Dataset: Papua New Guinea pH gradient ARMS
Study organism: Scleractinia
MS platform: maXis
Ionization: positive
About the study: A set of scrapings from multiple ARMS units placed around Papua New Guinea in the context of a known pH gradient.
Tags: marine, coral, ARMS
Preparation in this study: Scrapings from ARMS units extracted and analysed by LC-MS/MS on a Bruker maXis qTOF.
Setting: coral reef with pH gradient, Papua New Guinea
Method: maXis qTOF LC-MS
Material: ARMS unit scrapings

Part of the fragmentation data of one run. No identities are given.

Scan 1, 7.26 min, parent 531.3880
104.1059, int 278
107.9626, int 124
140.0645, int 167
146.9807, int 142
216.0676, int 129
217.0927, int 142
226.9507, int 111
235.1438, int 160
238.9648, int 126
262.9170, int 183
288.9245, int 162
289.9165, int 116
319.2361, int 113
324.8935, int 121
339.8996, int 113
349.1827, int 103
349.2943, int 103
419.3066, int 116
429.2844, int 136
433.1277, int 129
472.6636, int 113
473.3081, int 682
474.3163, int 180
476.3441, int 124
516.4058, int 106
529.0550, int 131
529.2748, int 124
531.3885, int 999

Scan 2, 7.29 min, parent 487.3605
97.0983, int 75
139.0112, int 77
139.0933, int 96
154.9986, int 52
158.9683, int 65
171.0691, int 56
200.9539, int 65
210.0544, int 69
263.9258, int 80
283.9193, int 62
324.9113, int 90
359.2250, int 59
367.1889, int 47
369.2052, int 75
369.9704, int 60
380.8635, int 77
382.8742, int 69
386.3087, int 49
401.1563, int 67
410.2679, int 74
417.2794, int 64
438.3370, int 65
443.3136, int 69
447.2528, int 78
471.3403, int 72
481.2343, int 59
481.8064, int 60
487.3599, int 999

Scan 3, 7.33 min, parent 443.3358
126.1007, int 47
128.9527, int 48
162.1301, int 58
163.0717, int 43
173.0763, int 54
220.9363, int 66
225.0458, int 27
227.1765, int 31
249.1553, int 43
278.9608, int 49
299.6882, int 79
307.2250, int 46
310.8636, int 38
322.0256, int 63
324.2365, int 43
325.1259, int 56
327.1637, int 31
344.4083, int 26
348.1970, int 60
349.2190, int 52
355.1424, int 66
367.2110, int 59
394.0403, int 47
414.8712, int 66
418.2996, int 33
421.2843, int 43
443.3357, int 999

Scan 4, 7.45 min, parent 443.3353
126.0960, int 92
135.0063, int 102
148.9871, int 57
171.0372, int 89
223.0822, int 55
226.9512, int 40
241.1068, int 79
300.8913, int 71
307.8981, int 112
309.2161, int 69
323.2369, int 72
326.8789, int 116
329.1719, int 114
331.1095, int 60
331.1530, int 44
341.2057, int 54
345.2207, int 47
366.8482, int 84
368.2370, int 52
375.1857, int 72
387.2192, int 82
441.2904, int 82
441.3531, int 72
443.3310, int 999

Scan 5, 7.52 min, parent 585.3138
116.1049, int 108
135.0806, int 128
194.9310, int 153
198.9738, int 482
216.9398, int 159
226.9561, int 122
242.9309, int 122
243.9415, int 170
246.8800, int 185
246.9395, int 108
271.0142, int 116
280.1355, int 167
291.1643, int 108
297.2473, int 142
334.8945, int 125
354.9251, int 128
385.1590, int 102
401.2355, int 105
409.1957, int 114
443.2208, int 153
489.3134, int 131
493.2683, int 505
494.2663, int 295
527.3631, int 156
571.3874, int 128
583.2990, int 148
583.3807, int 156
585.3207, int 999

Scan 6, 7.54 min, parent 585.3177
101.0601, int 126
123.0423, int 117
129.9901, int 221
158.9657, int 136
175.9475, int 145
189.0495, int 209
196.9789, int 149
198.9764, int 999
200.9510, int 155
214.9923, int 123
216.9873, int 161
226.9520, int 303
273.0356, int 329
273.1875, int 161
277.1427, int 133
289.1476, int 142
291.0255, int 136
295.8596, int 155
301.2274, int 145
327.1502, int 183
386.8839, int 130
421.8449, int 120
493.2689, int 225
494.2776, int 133
509.0376, int 152
519.1362, int 152
567.3198, int 126
585.3172, int 538

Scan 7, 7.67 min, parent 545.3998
104.1054, int 75
107.9663, int 92
135.0007, int 113
142.9378, int 85
158.9652, int 78
181.0225, int 74
230.9321, int 80
272.9369, int 74
273.1736, int 88
277.1483, int 62
288.9266, int 87
295.1367, int 69
304.8918, int 54
351.2296, int 83
384.9316, int 75
387.1096, int 129
392.8909, int 96
394.8460, int 64
397.1985, int 95
477.1243, int 56
483.3259, int 52
483.3828, int 69
485.3407, int 49
485.7090, int 70
487.0609, int 90
487.3112, int 67
529.3229, int 64
545.3968, int 999

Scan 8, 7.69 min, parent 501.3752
135.0570, int 48
158.9649, int 81
194.9413, int 131
220.9202, int 117
226.9448, int 141
226.9928, int 165
243.9546, int 91
298.9022, int 150
319.0494, int 81
356.9061, int 107
363.1869, int 145
394.3947, int 74
433.3572, int 72
435.1820, int 122
444.3342, int 153
485.3180, int 124
490.8315, int 67
497.3210, int 74
498.0402, int 55
501.3735, int 999

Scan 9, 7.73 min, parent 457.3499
98.9759, int 112
123.0352, int 97
158.9627, int 93
173.0787, int 71
194.9334, int 89
247.0891, int 114
261.1420, int 102
265.0933, int 106
267.2330, int 83
295.1881, int 150
303.1222, int 140
312.3035, int 57
313.2000, int 91
314.2056, int 83
326.8934, int 81
331.2154, int 221
335.2071, int 89
353.1868, int 69
353.2467, int 100
371.1875, int 75
397.2383, int 79
413.1942, int 83
455.3433, int 69
457.3483, int 999

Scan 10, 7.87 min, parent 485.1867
123.1146, int 74
129.9827, int 44
175.1584, int 64
197.1849, int 81
209.1517, int 96
220.9264, int 111
247.8748, int 89
253.0496, int 74
261.9529, int 40
273.1933, int 88
281.1817, int 66
284.0054, int 81
284.8915, int 83
319.1067, int 62
329.0990, int 72
335.1814, int 98
349.1473, int 88
349.2098, int 999
350.2130, int 323
351.2183, int 84
355.0442, int 71
359.3056, int 62
365.1310, int 67
375.1658, int 64
383.2505, int 40
427.3137, int 62
431.2681, int 59

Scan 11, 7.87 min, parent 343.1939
96.9959, int 200
97.9627, int 187
105.0031, int 203
105.0649, int 206
111.9795, int 190
112.9863, int 187
133.1007, int 177
148.0048, int 161
151.0492, int 171
171.1048, int 213
184.0379, int 168
184.9881, int 219
191.0406, int 219
194.0562, int 203
195.1111, int 190
201.0434, int 180
203.0349, int 184
206.0634, int 168
211.0267, int 171
212.0804, int 151
229.0607, int 190
232.0766, int 161
260.0495, int 155
279.0467, int 210
281.1383, int 197
305.1524, int 161
336.1513, int 155
343.1938, int 999

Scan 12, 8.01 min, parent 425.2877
123.0944, int 176
127.1122, int 66
172.0010, int 176
190.0236, int 208
198.9348, int 173
215.0142, int 156
220.9258, int 115
238.9354, int 136
275.9131, int 72
301.1353, int 294
313.2140, int 110
331.2171, int 113
356.8605, int 75
357.1387, int 66
358.1399, int 92
376.8788, int 130
397.1973, int 188
423.4132, int 81
425.2835, int 999

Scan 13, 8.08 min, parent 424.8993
120.0010, int 303
155.0871, int 326
158.9616, int 303
161.0999, int 286
189.0130, int 354
195.0915, int 286
220.9330, int 999
229.1961, int 258
238.9451, int 185
288.9282, int 326
292.1659, int 258
295.1979, int 359
301.1343, int 225
315.1182, int 281
350.8898, int 241
357.2033, int 264
367.2443, int 191
367.2748, int 247
385.2397, int 241
391.2000, int 286
423.2339, int 258
423.3034, int 107

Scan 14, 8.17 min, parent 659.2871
105.0722, int 100
107.9641, int 169
158.9630, int 178
200.9541, int 135
233.0447, int 144
267.1287, int 126
304.9090, int 63
310.9331, int 100
326.8823, int 106
337.2102, int 103
343.2599, int 118
382.4365, int 121
389.1874, int 98
461.3078, int 83
492.2616, int 146
499.2362, int 106
541.1415, int 106
563.7098, int 103
592.7708, int 103
605.2253, int 109
614.2971, int 100
626.6955, int 75
631.2574, int 92
645.4925, int 98
648.2714, int 80
656.7510, int 100
657.3553, int 86
659.2847, int 999

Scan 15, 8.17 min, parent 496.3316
113.0625, int 145
158.9573, int 169
204.9564, int 135
226.9526, int 999
235.1610, int 126
276.9395, int 126
283.2646, int 138
289.9185, int 105
290.9250, int 154
291.8941, int 132
294.9383, int 169
315.8514, int 114
317.1756, int 172
322.8933, int 120
355.9184, int 141
361.1034, int 123
363.2281, int 184
372.9568, int 138
382.4443, int 114
383.8818, int 191
403.8857, int 114
404.9583, int 111
426.8859, int 188
435.1784, int 132
435.2323, int 184
468.8529, int 160
494.2639, int 132
496.3280, int 676

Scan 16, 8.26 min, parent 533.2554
145.0656, int 172
147.0789, int 160
161.0924, int 147
176.0682, int 185
179.1848, int 166
212.9361, int 200
223.1296, int 179
226.9464, int 207
250.1704, int 160
260.9359, int 188
310.1404, int 163
342.8690, int 163
391.3261, int 163
471.1913, int 157
473.3001, int 185
474.2895, int 150
477.2674, int 172
487.3988, int 172
489.2547, int 144
490.2696, int 144
505.2751, int 153
514.2482, int 160
515.0112, int 147
515.2427, int 489
516.2434, int 360
518.2455, int 153
531.3757, int 188
533.2560, int 999

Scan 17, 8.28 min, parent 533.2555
104.1091, int 96
135.0012, int 79
200.9536, int 70
205.0953, int 82
207.0981, int 75
262.9219, int 114
263.9205, int 75
264.1307, int 70
264.9267, int 84
332.8923, int 79
339.2734, int 79
408.1752, int 78
418.1873, int 75
431.2087, int 82
447.2409, int 88
455.2607, int 92
461.2805, int 79
473.2782, int 150
500.3023, int 84
503.2401, int 75
505.2064, int 72
505.2505, int 78
515.2393, int 999
516.2485, int 339
517.2454, int 151
517.2725, int 73
518.2258, int 145
533.2512, int 638

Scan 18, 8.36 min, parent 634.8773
87.0401, int 169
158.9675, int 429
200.9536, int 113
226.9524, int 999
262.9245, int 202
281.1662, int 138
297.3541, int 254
301.2171, int 113
306.2782, int 95
310.1664, int 193
314.8985, int 138
352.2649, int 199
362.8847, int 126
362.9369, int 202
363.2336, int 159
384.8316, int 126
424.9081, int 116
431.1790, int 138
431.8942, int 110
437.8872, int 89
446.9036, int 141
489.2838, int 165
496.3389, int 120
499.1984, int 89
522.3062, int 147
597.2493, int 144
597.3953, int 144
631.4952, int 95

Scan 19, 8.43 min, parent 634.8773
158.9619, int 244
175.9524, int 94
181.0013, int 45
226.0050, int 113
226.9554, int 999
226.9994, int 83
227.1944, int 47
236.0565, int 96
280.8985, int 162
294.9427, int 111
328.2227, int 68
353.3105, int 113
369.3037, int 130
375.9343, int 87
391.2048, int 87
391.3347, int 91
427.2979, int 113
429.2047, int 81
434.8719, int 89
440.2129, int 106
499.1621, int 104
500.1891, int 94
529.1678, int 64
537.3759, int 108
631.4626, int 91
633.3653, int 121

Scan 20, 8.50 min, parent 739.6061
158.9629, int 90
226.9613, int 108
228.9527, int 90
243.9398, int 80
262.9238, int 88
273.1082, int 83
296.9520, int 73
311.9381, int 71
330.9217, int 82
342.0190, int 75
381.2988, int 999
382.3032, int 250
383.3017, int 90
396.8759, int 59
398.1714, int 83
401.9250, int 64
411.2551, int 62
468.1774, int 68
469.9705, int 73
525.8586, int 92
555.8663, int 76
567.8956, int 71
588.4480, int 69
614.5350, int 59
671.4662, int 66
677.4513, int 66
682.4228, int 92
736.4208, int 59

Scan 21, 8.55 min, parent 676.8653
171.0037, int 194
197.9770, int 163
200.9501, int 999
202.0949, int 153
226.9507, int 361
244.9388, int 177
270.9650, int 104
321.2262, int 219
321.2833, int 118
336.9277, int 135
338.9639, int 156
339.8732, int 177
377.2671, int 135
378.8992, int 191
381.2941, int 146
391.3547, int 149
403.1591, int 194
404.9353, int 191
405.2958, int 121
407.2815, int 104
451.8176, int 135
549.2843, int 170
552.3437, int 108
576.8472, int 114
612.8492, int 229
645.1047, int 163
674.4351, int 142
674.5178, int 125

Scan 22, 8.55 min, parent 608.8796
129.9876, int 213
134.9973, int 119
158.9716, int 178
200.9513, int 999
201.9592, int 98
203.1857, int 89
226.9496, int 130
240.9620, int 160
249.1523, int 119
251.0974, int 196
262.1017, int 154
264.1258, int 98
294.9356, int 110
336.9360, int 184
376.9424, int 116
381.2980, int 187
382.8345, int 50
404.9153, int 104
449.4180, int 95
465.2627, int 130
506.3910, int 80
531.3588, int 74
540.8651, int 127
544.4813, int 101
564.5289, int 50
589.3950, int 110

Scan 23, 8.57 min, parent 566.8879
104.1037, int 147
148.9559, int 144
155.1794, int 117
158.9606, int 440
185.1295, int 168
225.2312, int 230
226.9519, int 999
227.0478, int 123
227.9544, int 287
228.9320, int 132
290.1635, int 132
294.9406, int 290
305.2160, int 155
366.8912, int 132
385.2140, int 105
432.2661, int 87
446.2093, int 108
461.1768, int 132
487.2468, int 111
499.3891, int 153
500.3413, int 114
525.3302, int 93
536.8603, int 111
564.3640, int 168
565.2836, int 392
565.3477, int 153
565.3645, int 99
565.3834, int 203

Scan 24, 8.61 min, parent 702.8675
158.9610, int 142
184.0820, int 171
203.1025, int 98
226.9506, int 999
227.9616, int 124
288.9157, int 119
294.9442, int 150
336.9159, int 150
336.9404, int 132
337.9189, int 122
352.1281, int 83
359.8821, int 111
362.8406, int 119
362.9284, int 119
363.9180, int 88
369.1876, int 186
385.2235, int 88
389.2691, int 155
405.2299, int 106
430.8787, int 80
437.9218, int 101
504.8537, int 96
544.5067, int 145
619.8624, int 104
621.9204, int 80
634.3701, int 145
641.8759, int 91
643.4702, int 116

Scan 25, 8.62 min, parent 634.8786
140.9529, int 98
158.9642, int 290
160.8018, int 67
200.9587, int 94
226.9514, int 999
227.9501, int 74
228.9531, int 96
257.0951, int 140
280.8975, int 94
288.9259, int 136
294.9343, int 80
313.1613, int 147
328.1313, int 89
349.2733, int 98
362.9188, int 178
362.9467, int 116
364.8678, int 87
378.9294, int 71
391.3214, int 85
405.3020, int 85
417.9233, int 67
431.1762, int 76
437.8927, int 78
563.2976, int 85
567.8649, int 76
578.8060, int 82
632.4167, int 76
633.3379, int 89

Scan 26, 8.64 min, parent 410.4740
186.2302, int 82
187.2201, int 82
197.0846, int 51
205.0822, int 71
214.2571, int 86
240.2766, int 75
242.2862, int 91
243.8435, int 75
263.1110, int 65
307.2145, int 78
354.2502, int 68
371.1687, int 62
408.3624, int 48
410.4720, int 999

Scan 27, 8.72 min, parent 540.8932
158.9583, int 160
165.8539, int 67
200.9533, int 999
201.9567, int 171
226.9521, int 148
268.9610, int 107
294.8635, int 55
336.9120, int 105
336.9376, int 171
352.9150, int 99
377.1673, int 145
397.0691, int 165
432.5272, int 125
446.8909, int 134
462.3319, int 107
480.2786, int 102
538.5775, int 49

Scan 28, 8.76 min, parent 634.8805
117.0907, int 102
158.9646, int 121
186.9308, int 86
226.9498, int 999
227.9575, int 209
239.0555, int 169
271.1636, int 105
294.9488, int 112
297.9256, int 57
362.9278, int 105
369.1914, int 128
385.2353, int 90
420.8987, int 74
430.8168, int 86
431.9038, int 114
436.3490, int 143
436.8564, int 71
446.9091, int 76
515.1458, int 138
544.4045, int 90
546.3984, int 57
572.4603, int 81
598.4153, int 81
599.3949, int 150
619.4414, int 93
625.6235, int 100
631.4603, int 105
632.4217, int 128

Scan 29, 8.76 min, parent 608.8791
142.9375, int 78
158.9798, int 89
177.1178, int 107
200.9512, int 999
201.0881, int 34
211.0985, int 135
226.9474, int 103
228.9488, int 91
250.1542, int 78
253.1693, int 158
263.1197, int 82
265.9714, int 97
269.2335, int 34
270.0019, int 74
271.9179, int 91
276.9191, int 78
336.9274, int 411
382.7978, int 72
442.8668, int 53
453.2719, int 78
462.0979, int 40
463.3223, int 36
489.4255, int 80
545.3476, int 63
547.7623, int 80
606.8702, int 99

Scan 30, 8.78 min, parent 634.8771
158.9566, int 114
226.9511, int 999
227.1818, int 39
227.9533, int 185
229.7598, int 57
271.1180, int 85
292.9181, int 96
294.9358, int 135
298.9126, int 98
300.9944, int 66
305.1763, int 98
327.1770, int 89
343.2226, int 91
362.9228, int 190
366.9086, int 107
421.8918, int 66
430.9232, int 107
456.1114, int 107
476.3327, int 73
545.0461, int 55
561.2029, int 85
599.2466, int 43
609.4180, int 91
633.3286, int 55

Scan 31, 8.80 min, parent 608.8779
140.1440, int 105
157.1014, int 138
158.9643, int 281
197.0844, int 191
200.9535, int 999
202.9641, int 99
205.0620, int 174
216.9248, int 108
226.9490, int 302
227.0952, int 75
242.9397, int 84
243.9458, int 138
265.9514, int 114
268.9384, int 191
295.9477, int 174
306.2766, int 144
310.9229, int 170
336.9203, int 329
338.7692, int 87
378.9111, int 129
390.8661, int 144
393.3172, int 117
442.8681, int 96
546.3861, int 99
576.3775, int 260
576.8674, int 120
576.9032, int 174
606.4210, int 114

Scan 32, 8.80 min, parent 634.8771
109.1004, int 76
158.9677, int 146
193.0872, int 110
200.9476, int 96
226.9516, int 999
227.9521, int 104
228.9555, int 83
257.9486, int 75
265.9592, int 91
294.8907, int 96
294.9386, int 94
305.9109, int 84
351.3230, int 71
361.1302, int 66
362.9273, int 92
373.3185, int 79
390.2171, int 63
425.8835, int 73
428.3513, int 60
430.9131, int 50
459.3056, int 65
465.2104, int 62
544.8594, int 76
551.8658, int 57
598.9020, int 79
631.4530, int 70
632.4636, int 86
633.2847, int 57

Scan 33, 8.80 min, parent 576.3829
151.1423, int 108
158.9627, int 123
197.9683, int 155
200.9524, int 302
218.1106, int 135
221.1189, int 146
226.9603, int 205
237.1124, int 123
240.0542, int 144
253.0994, int 161
265.1452, int 132
281.9199, int 103
288.9301, int 149
306.9212, int 97
308.0903, int 105
308.2790, int 149
310.9439, int 120
362.9414, int 158
372.8995, int 129
373.9033, int 152
378.9189, int 123
391.1770, int 144
430.9131, int 100
443.3498, int 129
573.3241, int 129
573.4337, int 129
574.2823, int 100
576.3880, int 999

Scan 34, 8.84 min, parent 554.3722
147.0017, int 140
158.9626, int 155
173.0706, int 168
200.9530, int 149
225.0721, int 159
226.9571, int 136
243.9394, int 152
282.0667, int 51
285.1367, int 111
294.9454, int 105
336.9308, int 171
347.8992, int 127
362.9281, int 368
416.9687, int 114
472.9054, int 159
484.3019, int 117
511.9718, int 238
521.3129, int 222
551.6269, int 152
552.3751, int 95
554.3681, int 999

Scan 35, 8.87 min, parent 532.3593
104.1110, int 205
149.0264, int 156
158.9682, int 160
200.9532, int 133
220.9302, int 220
226.9512, int 258
262.9228, int 201
277.1692, int 122
289.9366, int 144
294.9509, int 311
310.8957, int 110
310.9484, int 114
326.9016, int 198
328.8980, int 144
330.9115, int 148
331.9151, int 106
362.9186, int 152
366.2627, int 144
366.9028, int 152
382.2084, int 125
396.8668, int 220
430.9116, int 106
430.9557, int 137
466.2211, int 122
482.3830, int 186
489.3580, int 137
529.4080, int 122
532.3586, int 999

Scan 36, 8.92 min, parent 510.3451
104.1053, int 111
107.9641, int 101
144.0796, int 166
226.9523, int 157
239.9675, int 113
259.1258, int 101
261.1383, int 128
304.9096, int 82
304.9748, int 109
327.1987, int 77
352.1621, int 101
375.2314, int 140
375.6595, int 109
375.8987, int 82
379.9455, int 70
384.9545, int 82
386.2637, int 101
421.9001, int 77
443.0474, int 89
457.4385, int 125
502.3444, int 176
507.0523, int 65
507.3526, int 97
508.3124, int 104
508.4290, int 121
508.5367, int 94
508.5996, int 80
510.3496, int 999

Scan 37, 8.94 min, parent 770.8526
158.9668, int 125
159.9709, int 193
184.0776, int 185
226.9514, int 976
294.9417, int 241
301.8838, int 88
336.9191, int 150
362.8882, int 77
362.9252, int 999
367.3069, int 111
373.9081, int 88
410.3159, int 97
425.2114, int 94
430.9206, int 304
431.9187, int 91
432.9243, int 133
447.8967, int 131
498.8201, int 97
498.9094, int 255
566.7968, int 111
570.1326, int 116
572.6539, int 133
615.3455, int 114
615.8787, int 79
634.8750, int 116
681.8522, int 88
684.7759, int 82
768.5479, int 74

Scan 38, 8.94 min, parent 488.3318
159.1188, int 232
200.9510, int 245
216.9166, int 143
218.9202, int 134
226.9503, int 174
227.0059, int 281
251.1198, int 134
253.9183, int 210
282.8939, int 268
284.9092, int 201
298.9071, int 210
352.9036, int 205
353.2626, int 143
353.9137, int 205
362.9261, int 178
370.2114, int 76
375.2639, int 129
379.9084, int 174
393.2630, int 143
396.8706, int 205
411.3244, int 143
420.8112, int 196
425.2073, int 111
447.3030, int 196
471.0937, int 120
485.0353, int 103
486.5112, int 245
488.3309, int 999

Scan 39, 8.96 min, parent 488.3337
158.9566, int 143
200.9522, int 226
203.1437, int 96
216.9292, int 116
226.9527, int 184
238.1320, int 77
251.1991, int 129
297.8420, int 69
322.2732, int 154
331.2633, int 160
333.1859, int 138
335.2196, int 198
336.9198, int 88
337.9434, int 151
353.0838, int 151
397.0578, int 171
405.9267, int 151
419.2255, int 77
433.2234, int 110
433.3021, int 99
479.5076, int 66
482.8691, int 55
485.9572, int 165
486.1414, int 85
486.3565, int 140
488.3336, int 999

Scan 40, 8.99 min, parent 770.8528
107.9668, int 81
158.9584, int 93
184.0644, int 107
200.9456, int 91
226.9537, int 999
228.9594, int 83
294.9447, int 127
308.1126, int 93
362.9261, int 119
363.9244, int 85
399.2417, int 135
421.2365, int 79
430.9185, int 345
431.9189, int 75
443.9427, int 77
446.9123, int 81
465.1866, int 117
471.8161, int 83
473.9150, int 93
507.2257, int 109
517.2249, int 77
541.9501, int 79
552.2142, int 83
567.8975, int 139
587.4606, int 91
601.1909, int 83
652.7923, int 77
766.5334, int 117

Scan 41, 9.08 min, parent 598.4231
120.9622, int 140
145.9916, int 289
158.9590, int 148
174.9529, int 135
176.9917, int 601
178.0012, int 130
191.1065, int 138
200.9473, int 156
220.0338, int 127
226.9517, int 358
263.1201, int 146
285.8528, int 135
294.9416, int 207
328.8843, int 146
329.2447, int 225
362.9246, int 146
447.3138, int 125
478.1982, int 146
537.3638, int 193
538.3625, int 125
540.3870, int 143
555.3757, int 999
556.3805, int 901
556.5643, int 146
557.3811, int 212
557.4161, int 148
558.4016, int 135
564.3146, int 180

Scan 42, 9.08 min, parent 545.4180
107.0479, int 88
158.9650, int 38
178.9957, int 142
200.9534, int 118
227.0949, int 138
230.9288, int 56
243.9455, int 86
263.0910, int 42
272.9202, int 114
273.1767, int 70
294.9382, int 90
301.1328, int 62
329.2504, int 70
330.2370, int 88
355.1039, int 94
392.7959, int 64
399.8839, int 72
402.0558, int 70
416.8994, int 98
432.2479, int 44
459.2837, int 128
475.3215, int 80
479.4350, int 64
487.3108, int 36
487.4075, int 86
512.7419, int 118
517.4167, int 62
545.4158, int 999

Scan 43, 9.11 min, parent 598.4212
129.9853, int 128
158.9692, int 171
176.9910, int 579
177.9991, int 154
195.0020, int 223
200.9520, int 133
220.0403, int 159
226.9540, int 346
258.9152, int 140
285.1373, int 112
301.1992, int 121
341.1952, int 126
353.2060, int 154
373.2691, int 150
445.2508, int 123
447.2309, int 112
458.3940, int 123
472.8918, int 121
506.3864, int 116
529.4154, int 121
537.3702, int 138
538.3593, int 140
539.3747, int 133
539.4052, int 112
555.3754, int 999
556.3863, int 420
557.3948, int 292
598.4164, int 171

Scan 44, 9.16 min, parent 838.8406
158.9756, int 200
173.0790, int 136
226.9553, int 749
227.9543, int 117
294.9423, int 126
296.9386, int 133
360.3410, int 136
362.9272, int 771
374.9438, int 148
404.9075, int 142
420.9171, int 142
430.9106, int 999
431.9174, int 130
432.9213, int 154
468.3115, int 160
472.9051, int 126
498.8962, int 444
499.5802, int 200
499.9121, int 210
540.8885, int 139
548.0399, int 157
566.8990, int 228
591.4166, int 120
634.8615, int 160
703.8634, int 130
768.5829, int 117
770.8577, int 136
777.1086, int 170

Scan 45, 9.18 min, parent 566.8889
107.0823, int 136
132.0949, int 100
145.1012, int 150
147.1203, int 87
158.9634, int 360
159.1178, int 98
171.1143, int 89
172.1246, int 97
173.1330, int 111
187.1086, int 98
187.1488, int 101
198.1358, int 92
201.1688, int 109
202.0582, int 97
208.1288, int 167
211.1544, int 94
213.1633, int 92
223.1065, int 100
223.1433, int 139
226.9522, int 999
230.1620, int 91
237.1686, int 89
278.1969, int 87
285.2232, int 114
294.1925, int 92
337.2586, int 101
361.3276, int 91
525.3891, int 97

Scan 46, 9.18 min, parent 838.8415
129.9876, int 151
158.9619, int 121
160.8631, int 104
184.0689, int 124
226.9528, int 357
227.9572, int 203
228.9559, int 136
258.0226, int 119
285.0333, int 109
294.9413, int 208
360.3252, int 136
362.9287, int 379
366.9024, int 99
369.1932, int 112
378.9185, int 102
430.9171, int 999
437.2079, int 161
455.8879, int 159
498.9011, int 179
499.9035, int 149
566.8933, int 233
573.8876, int 121
595.8888, int 102
637.8868, int 121
769.5856, int 107
783.5462, int 124
836.5568, int 134
836.6143, int 129

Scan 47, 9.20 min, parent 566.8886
111.0804, int 93
119.0877, int 100
121.1050, int 102
157.0968, int 95
158.9635, int 408
161.1336, int 128
169.1043, int 109
174.1334, int 111
177.1296, int 111
191.1487, int 100
195.1259, int 98
201.1600, int 107
205.1539, int 109
209.1318, int 317
226.9521, int 999
227.1501, int 111
231.0964, int 113
261.1687, int 104
265.1915, int 111
289.2120, int 120
325.2487, int 113
342.2482, int 95
348.2572, int 120
350.2545, int 106
351.2385, int 115
362.9258, int 124
410.3043, int 106
533.3850, int 98

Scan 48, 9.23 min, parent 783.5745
184.0697, int 33
226.9532, int 89
265.9505, int 36
301.1325, int 40
310.9333, int 30
311.1416, int 40
336.9287, int 39
341.1813, int 30
341.8029, int 31
378.9126, int 76
393.2984, int 999
394.3007, int 324
394.3495, int 44
395.3105, int 34
396.3174, int 39
396.7085, int 33
409.2653, int 45
410.2882, int 43
413.2656, int 605
414.2661, int 265
414.4706, int 34
510.8535, int 32
514.8682, int 35
608.9057, int 39
609.8834, int 34
638.3807, int 31
685.2402, int 35
780.6036, int 36

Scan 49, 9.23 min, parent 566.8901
95.0869, int 102
107.0855, int 107
133.1013, int 95
147.1172, int 87
148.0248, int 89
158.9650, int 408
173.0780, int 97
185.1378, int 95
197.1326, int 80
199.1581, int 99
226.9526, int 999
227.9582, int 110
229.1581, int 85
262.1667, int 87
266.1810, int 92
273.2110, int 85
297.2169, int 94
299.0588, int 117
305.1711, int 90
319.2468, int 65
321.2270, int 85
366.9107, int 68
417.2470, int 70
460.7667, int 74
496.3091, int 77
505.3134, int 84
532.3744, int 74
565.2113, int 72

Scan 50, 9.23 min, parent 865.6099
226.9483, int 136
294.9500, int 147
325.0226, int 105
336.9268, int 94
362.9397, int 115
388.8399, int 73
393.3012, int 999
394.3011, int 124
396.3201, int 103
409.2810, int 90
413.2605, int 113
414.2766, int 82
420.8893, int 92
427.0071, int 73
430.9312, int 77
431.9109, int 174
456.8666, int 75
467.8989, int 90
471.0165, int 92
495.2999, int 838
496.3062, int 245
500.2485, int 111
510.3454, int 128
513.3035, int 103
592.8317, int 107
657.4886, int 90
676.8628, int 101
719.8639, int 73

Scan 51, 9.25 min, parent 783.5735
158.9632, int 168
177.1215, int 171
184.0716, int 171
200.9541, int 155
226.9509, int 547
232.9028, int 212
265.9631, int 193
310.9336, int 161
362.9143, int 174
393.2958, int 999
393.3814, int 158
394.3011, int 395
395.3021, int 149
411.2356, int 152
413.2675, int 926
414.2716, int 294
430.9103, int 177
431.3522, int 149
438.8869, int 171
440.2346, int 228
446.9116, int 139
510.8709, int 171
514.8959, int 149
582.8814, int 149
591.2234, int 177
643.2668, int 145
722.5453, int 149
723.5460, int 171
